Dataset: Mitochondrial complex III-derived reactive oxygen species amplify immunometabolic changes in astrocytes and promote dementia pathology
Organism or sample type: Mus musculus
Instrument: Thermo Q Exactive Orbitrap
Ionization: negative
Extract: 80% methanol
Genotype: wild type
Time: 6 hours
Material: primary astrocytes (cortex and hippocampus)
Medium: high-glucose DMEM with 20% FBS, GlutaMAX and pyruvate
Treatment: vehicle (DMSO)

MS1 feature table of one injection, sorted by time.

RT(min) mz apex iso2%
14.20 175.998 6.9e4 -
14.20 410.880 4.3e4 -
14.20 320.984 3.6e4 -
14.22 205.035 1.6e5 -
14.22 198.918 1.5e5 -
14.22 298.919 8.8e4 -
14.22 200.943 4.8e4 -
14.22 280.909 4.4e4 -
14.22 320.972 4.3e4 -
14.24 535.084 1.1e5 -
14.24 260.963 1.1e5 -
14.24 457.050 7.4e4 -
14.24 228.921 5.5e4 -
14.24 139.040 4.4e4 -
14.24 358.940 4.2e4 -
14.24 316.890 3.9e4 -
14.24 112.922 3.8e4 -
14.24 456.833 3.7e4 -
14.27 247.057 2.8e5 -
14.27 186.965 9.0e4 -
14.27 229.046 6.8e4 -
14.27 436.963 5.1e4 -
14.29 264.951 2.4e5 -
14.29 322.930 1.9e5 -
14.29 166.967 4.9e4 -
14.31 352.968 1.5e5 -
14.31 387.034 7.6e4 -
14.31 138.980 6.1e4 -
14.31 348.902 5.5e4 -
14.31 263.958 5.2e4 -
14.33 88.988 3.8e5 -
14.33 156.936 5.0e4 -
14.33 286.933 4.0e4 -
14.33 210.972 3.6e4 -
14.33 188.957 3.5e4 -
14.35 314.894 1.6e5 -
14.35 148.964 1.5e5 -
14.35 394.924 1.1e5 -
14.35 246.941 7.9e4 -
14.35 336.876 5.6e4 -
